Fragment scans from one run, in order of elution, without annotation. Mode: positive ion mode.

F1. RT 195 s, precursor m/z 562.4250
strong (>30%): 217.018 218.020 562.422
medium (5-30%): 104.110 368.284
weak (<5%): 184.073 367.283

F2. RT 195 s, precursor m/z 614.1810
strong (>30%): 614.178
medium (5-30%): 219.172 555.169 555.199
weak (<5%): 203.138

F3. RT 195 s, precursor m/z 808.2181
strong (>30%): 614.180 808.209
medium (5-30%): 616.174
weak (<5%): 309.212

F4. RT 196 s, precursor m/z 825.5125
strong (>30%): 481.213 765.485 825.508
medium (5-30%): 541.232 705.459
weak (<5%): 481.251 631.184 677.433 691.465 751.472

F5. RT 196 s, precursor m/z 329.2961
strong (>30%): 329.298
weak (<5%): 57.070 59.068 95.088 96.089 98.986 133.035 232.984 252.998 300.271 312.146

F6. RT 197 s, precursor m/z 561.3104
strong (>30%): 217.018
medium (5-30%): 367.281 501.269 561.312

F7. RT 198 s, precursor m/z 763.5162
strong (>30%): 763.516
medium (5-30%): 309.210 383.246 401.256 419.234 635.496 653.499 667.515 705.467 722.450 727.541
weak (<5%): 327.221 419.214 419.286 475.285 479.354 569.287 602.357 635.466 667.448 691.463 727.613

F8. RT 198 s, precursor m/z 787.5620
strong (>30%): 443.267 727.537 787.558
medium (5-30%): 184.072 309.211 383.252 503.194 635.483 653.513 667.529 705.446 727.578

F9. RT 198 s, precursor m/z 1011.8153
strong (>30%): 667.518 1011.810
medium (5-30%): 309.209 727.541

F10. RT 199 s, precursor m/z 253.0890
strong (>30%): 59.064 116.968 195.036
medium (5-30%): 134.978 253.089

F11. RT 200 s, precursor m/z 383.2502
strong (>30%): 323.227
medium (5-30%): 324.226 341.234 383.251

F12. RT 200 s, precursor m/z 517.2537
strong (>30%): 232.983 517.254
medium (5-30%): 146.870 250.991 323.229
weak (<5%): 415.155 457.178 457.199

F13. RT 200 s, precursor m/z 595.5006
strong (>30%): 401.196
weak (<5%): 289.076

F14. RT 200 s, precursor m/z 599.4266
strong (>30%): 219.174 220.179 221.182 539.242
medium (5-30%): 314.989 539.177 582.385

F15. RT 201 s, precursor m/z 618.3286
strong (>30%): 559.168 618.333
medium (5-30%): 517.257 536.221 558.170
weak (<5%): 497.597 498.169 500.151 517.274 545.174 616.214

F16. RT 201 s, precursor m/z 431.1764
strong (>30%): 195.036 237.082 431.174
medium (5-30%): 116.969 161.036

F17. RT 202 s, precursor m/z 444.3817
strong (>30%): 59.064 323.225 324.231 444.383
medium (5-30%): 59.076 250.175 310.212 409.326
weak (<5%): 184.077 381.309 383.988

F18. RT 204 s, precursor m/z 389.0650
strong (>30%): 116.968 195.036
medium (5-30%): 371.053
weak (<5%): 134.978 389.065

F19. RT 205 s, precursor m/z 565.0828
strong (>30%): 371.054
medium (5-30%): 195.036 329.008 565.083
weak (<5%): 310.997

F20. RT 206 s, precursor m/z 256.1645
strong (>30%): 101.105 105.032 127.087 163.076 214.151 239.146
medium (5-30%): 59.066 85.042 85.048 111.012 113.952 154.934 154.976 196.915 214.086 214.119 221.083
weak (<5%): 84.088

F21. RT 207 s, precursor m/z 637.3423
strong (>30%): 637.341
medium (5-30%): 353.188 581.276
weak (<5%): 165.031 241.063 297.128 525.215 581.240 635.319

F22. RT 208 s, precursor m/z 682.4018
strong (>30%): 637.344 682.399
medium (5-30%): 59.065 353.185 581.277 622.182

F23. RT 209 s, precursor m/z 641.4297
strong (>30%): 219.175 641.429
medium (5-30%): 371.055 624.398

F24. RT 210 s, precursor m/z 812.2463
strong (>30%): 617.178 618.182
medium (5-30%): 616.176 618.009

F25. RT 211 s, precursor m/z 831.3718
strong (>30%): 195.034 618.190 619.010 637.336 831.373
medium (5-30%): 442.989 618.008 637.177 813.036 813.066 813.217
weak (<5%): 116.966 116.982 441.993 593.161 616.189 617.987 637.020

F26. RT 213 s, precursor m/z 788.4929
strong (>30%): 788.495
medium (5-30%): 59.063 184.073 728.286 770.530
weak (<5%): 603.526 617.188 726.302 728.075 728.115 728.153 728.320 728.381 770.165 771.577 786.003 786.216

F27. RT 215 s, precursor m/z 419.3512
strong (>30%): 419.350
medium (5-30%): 71.087 125.061 149.025 153.055 195.036 225.156 307.242 314.992 337.242 358.955 401.359
weak (<5%): 299.016 336.164 336.193 355.263

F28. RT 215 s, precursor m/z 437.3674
strong (>30%): 402.339 437.370
medium (5-30%): 59.063 59.072 116.972 184.074 195.034 295.200 377.058 377.205 419.344 419.356 420.359
weak (<5%): 59.090 150.023

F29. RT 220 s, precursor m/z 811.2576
strong (>30%): 617.180
medium (5-30%): 616.176

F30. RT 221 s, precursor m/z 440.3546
strong (>30%): 440.351
medium (5-30%): 162.053 176.069 180.976 195.037 277.937
weak (<5%): 59.065 417.933

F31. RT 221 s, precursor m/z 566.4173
strong (>30%): 371.054 372.057 566.417
medium (5-30%): 116.970 184.072 195.035 196.042 268.949 329.007 330.010 371.088 548.401
weak (<5%): 310.991

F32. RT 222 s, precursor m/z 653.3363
strong (>30%): 369.183 653.334
medium (5-30%): 181.026 447.170 541.157 597.221 621.320

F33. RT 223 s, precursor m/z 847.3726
strong (>30%): 195.037 847.366
medium (5-30%): 184.073 609.144 653.160 653.357 829.068
weak (<5%): 195.057 653.333 816.357

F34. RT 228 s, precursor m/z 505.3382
strong (>30%): 59.064 195.038 232.989 311.249 427.006
medium (5-30%): 59.076 177.112 193.031 444.981

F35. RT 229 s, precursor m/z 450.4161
strong (>30%): 347.316 450.417
medium (5-30%): 89.062 133.092 151.097 195.039 256.179 346.258 433.388
weak (<5%): 347.294

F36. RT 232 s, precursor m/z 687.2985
strong (>30%): 687.298
medium (5-30%): 331.092 387.150 575.173 631.241
weak (<5%): 195.042 198.992 492.947 602.167 626.971 627.173 630.980 643.173

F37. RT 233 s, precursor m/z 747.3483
strong (>30%): 687.300 747.350
medium (5-30%): 195.037 616.163 631.233 687.116 687.363
weak (<5%): 184.076 253.089 357.068 448.990 617.191 631.260 655.138 663.154 669.108 669.192 687.199

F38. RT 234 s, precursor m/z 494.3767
strong (>30%): 322.346 340.354 476.351
medium (5-30%): 155.009 340.366 406.337 417.344 476.339
weak (<5%): 85.032

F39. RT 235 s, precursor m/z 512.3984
strong (>30%): 361.317 379.352 389.353 403.340 407.355 421.367 449.366 467.369 495.374 512.404
medium (5-30%): 113.060 135.082 155.068 379.365 415.362 417.346 421.383 431.353 435.342 477.352 477.378 495.354

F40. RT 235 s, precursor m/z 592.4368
strong (>30%): 592.429
medium (5-30%): 184.071 398.338 574.419 574.443
weak (<5%): 286.131 399.353

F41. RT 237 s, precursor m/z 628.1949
strong (>30%): 355.070 371.102 628.196
medium (5-30%): 207.032 223.063 266.999 281.051 297.082 341.018 429.088 445.120 593.156 611.169

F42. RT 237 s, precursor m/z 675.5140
strong (>30%): 617.180 675.517
medium (5-30%): 615.186 616.178
weak (<5%): 377.269 571.177

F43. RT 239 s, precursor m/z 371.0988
strong (>30%): 116.968 195.036
medium (5-30%): 134.978 184.855 267.000 268.949 310.996 329.010 353.040 355.070 371.101
weak (<5%): 295.004

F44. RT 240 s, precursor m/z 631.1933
strong (>30%): 631.184
medium (5-30%): 224.065 269.998 355.068 357.061 358.066 372.110 373.095 374.104 432.083 447.122 448.115 569.199 589.154 596.168 614.192
weak (<5%): 223.062 225.063 283.050 342.023 481.121 496.152

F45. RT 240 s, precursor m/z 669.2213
strong (>30%): 440.978 441.982 615.174 616.175 633.168
medium (5-30%): 617.998 633.195 635.017 636.022 669.231
weak (<5%): 618.026

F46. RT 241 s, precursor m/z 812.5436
strong (>30%): 618.183
medium (5-30%): 616.180 617.180 812.544
weak (<5%): 184.073 559.171

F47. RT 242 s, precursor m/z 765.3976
strong (>30%): 748.372
medium (5-30%): 542.203 571.181 765.405
weak (<5%): 378.186

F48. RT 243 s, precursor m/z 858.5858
strong (>30%): 858.583
medium (5-30%): 184.073 840.573
weak (<5%): 616.156 617.175 664.182 673.496 714.459 798.352 822.557 840.624

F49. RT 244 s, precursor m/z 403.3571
strong (>30%): 137.057 151.086 385.337
medium (5-30%): 143.088 149.025 209.121 273.217

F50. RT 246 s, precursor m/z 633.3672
strong (>30%): 498.155 571.179 615.165 616.177
medium (5-30%): 195.035 497.146 511.167 543.143 555.148 556.154 560.150 573.151 618.145 618.164
weak (<5%): 527.136 532.153

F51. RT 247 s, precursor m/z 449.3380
strong (>30%): 59.065 449.342
medium (5-30%): 116.968 195.036 255.002 388.976 389.044 389.056 431.018

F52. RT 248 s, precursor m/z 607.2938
strong (>30%): 217.018 413.267 607.290
medium (5-30%): 195.031 371.050 412.054 413.036 413.092 524.980

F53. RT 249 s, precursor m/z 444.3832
strong (>30%): 444.381
medium (5-30%): 151.076 166.085 191.112 203.103 427.352
weak (<5%): 67.060 135.078 149.097 165.093 177.093 217.123

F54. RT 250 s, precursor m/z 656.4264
strong (>30%): 195.036 444.382 462.391 656.423
medium (5-30%): 116.968 309.047 427.355 594.166 615.186 638.164
weak (<5%): 521.136

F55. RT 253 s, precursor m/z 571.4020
strong (>30%): 498.151 571.396
medium (5-30%): 556.155
weak (<5%): 377.063 497.142 511.164 525.174

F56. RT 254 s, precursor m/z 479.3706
strong (>30%): 419.355 479.368
medium (5-30%): 57.073 116.970 151.075 153.056 193.125 205.123 219.138 307.224 321.247 335.261 350.246 402.342 419.374 461.363 461.398 462.366 462.377
weak (<5%): 125.064 193.103 195.035

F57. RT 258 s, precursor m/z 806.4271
strong (>30%): 806.430
medium (5-30%): 614.172 748.378
weak (<5%): 59.062 59.069 184.073 570.180 594.172 612.210 614.196 616.185 616.211 638.166 661.144 703.249 721.117 724.376 746.064 746.174 746.341 788.513 788.570

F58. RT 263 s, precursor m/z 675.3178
strong (>30%): 617.179 675.319
medium (5-30%): 571.180 615.183 616.178
weak (<5%): 557.159 558.167

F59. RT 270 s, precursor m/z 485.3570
strong (>30%): 485.360
medium (5-30%): 427.016
weak (<5%): 406.981 424.996 467.358 467.389 468.401

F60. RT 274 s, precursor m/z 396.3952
strong (>30%): 59.063 149.023 379.210
medium (5-30%): 71.088 101.059 113.133 119.068 201.048 202.046 232.983 249.069 249.084 261.147 295.197 338.338 355.219 379.182 379.280 396.398

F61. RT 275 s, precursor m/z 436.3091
strong (>30%): 195.030 376.291 419.167 436.310
medium (5-30%): 125.059 166.093 314.972 335.054 338.236 353.185 380.300

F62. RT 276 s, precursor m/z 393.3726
strong (>30%): 109.102 149.022 393.374
medium (5-30%): 67.055 81.072 151.029 167.034 195.037 267.272 310.155 351.222 376.265
weak (<5%): 116.968 126.055 169.042 196.040

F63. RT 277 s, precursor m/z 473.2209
strong (>30%): 417.160 473.222
medium (5-30%): 147.020 165.030 229.002 361.095
weak (<5%): 147.117 305.034

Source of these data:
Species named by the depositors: Homo sapiens/Rattus norvegicus
Method: QTOF positive mode
Study: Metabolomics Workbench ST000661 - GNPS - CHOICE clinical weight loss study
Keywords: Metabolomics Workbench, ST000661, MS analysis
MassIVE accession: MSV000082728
